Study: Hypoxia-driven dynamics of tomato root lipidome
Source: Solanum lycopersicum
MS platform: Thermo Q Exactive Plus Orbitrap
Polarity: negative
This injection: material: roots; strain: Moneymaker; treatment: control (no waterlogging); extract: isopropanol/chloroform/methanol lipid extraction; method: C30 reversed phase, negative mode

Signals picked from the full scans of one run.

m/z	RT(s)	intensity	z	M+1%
722.668	1587	1.9e5	-	-
329.902	1587	7.1e4	-	-
154.973	1588	2.3e5	-	-
709.572	1588	1.7e5	-	-
186.887	1588	1.5e5	-	-
112.946	1588	1.3e5	-	-
251.885	1588	1.2e5	-	-
183.897	1588	1.2e5	-	-
268.876	1588	7.2e4	-	-
146.897	1588	5.7e4	-	-
332.827	1588	5.6e4	-	-
216.879	1590	4.9e5	-	-
261.914	1590	2.3e5	-	-
248.850	1590	2.1e5	-	-
195.025	1590	1.9e5	-	-
243.854	1590	1.6e5	-	-
246.853	1590	1.5e5	-	-
129.878	1590	8.5e4	-	-
264.935	1590	8.3e4	-	-
131.875	1590	6.2e4	-	-
188.887	1592	2.4e5	-	-
161.893	1592	1.1e5	-	-
192.856	1592	9.5e4	-	-
239.060	1592	7.2e4	-	-
190.888	1593	3.6e5	-	-
224.880	1595	3.4e5	-	-
913.715	1597	1.4e5	-	-
161.889	1597	7.4e4	-	-
164.895	1598	1.2e5	-	-
738.699	1598	1.1e5	-	-
220.877	1600	5.7e5	-	-
597.189	1600	2.4e5	-	-
910.808	1600	6.6e4	-	-
782.725	1601	1.6e5	-	-
812.736	1605	7.5e4	-	-
750.698	1605	6.8e4	-	-
112.998	1606	7.7e4	-	-
927.730	1608	3.0e5	1	55
579.572	1608	5.7e4	-	-
915.730	1613	3.8e5	1	55
598.192	1613	1.0e5	-	-
112.945	1614	2.0e5	-	-
653.545	1616	8.3e4	-	-
158.889	1616	6.2e4	-	-
212.845	1616	6.0e4	-	-
219.878	1619	5.2e5	-	-
162.888	1619	8.3e4	-	-
112.998	1619	6.3e4	-	-
221.878	1621	3.3e5	-	-
184.889	1621	2.4e5	1	17
112.946	1621	1.9e5	-	-
189.888	1621	1.6e5	-	-
752.714	1621	1.3e5	-	-
112.980	1623	1.8e5	-	-
796.741	1623	1.3e5	1	55
268.876	1623	7.6e4	-	-
252.845	1623	6.1e4	-	-
170.832	1624	3.0e5	-	-
163.839	1624	2.5e5	-	-
241.856	1624	2.5e5	-	-
168.835	1624	2.2e5	-	-
190.859	1624	1.6e5	-	-
260.916	1624	1.2e5	-	-
173.868	1624	9.4e4	-	-
192.856	1624	8.7e4	-	-
165.836	1626	2.6e5	-	-
167.833	1626	7.6e4	-	-
174.828	1626	7.0e4	-	-
116.920	1629	5.0e5	-	-
915.730	1631	2.6e5	1	70
593.588	1634	6.2e4	1	43
113.023	1637	2.6e5	-	-
116.920	1639	5.3e5	-	-
938.840	1639	1.1e5	-	-
941.746	1642	4.1e5	1	74
112.998	1642	7.8e4	-	-
929.747	1644	1.2e5	1	70
810.756	1644	6.4e4	-	-
955.761	1648	3.1e5	1	59
113.024	1650	2.6e5	-	-
246.853	1650	2.1e5	-	-
250.847	1650	1.3e5	-	-
248.850	1652	2.3e5	-	-
248.974	1652	5.7e4	-	-
319.873	1653	2.3e5	-	-
952.856	1653	7.5e4	-	-
943.762	1655	3.7e5	1	52
112.945	1655	2.0e5	-	-
138.019	1658	3.6e5	-	-
112.981	1660	2.1e5	-	-
780.746	1660	1.4e5	-	-
956.764	1661	1.5e5	-	-
112.946	1665	2.2e5	-	-
966.872	1668	1.7e5	1	62
112.998	1668	8.4e4	-	-
943.762	1671	2.2e5	1	62
957.777	1674	2.4e5	1	69
397.889	1678	8.6e4	-	-
970.780	1679	1.7e5	-	-
192.878	1681	7.7e4	-	-
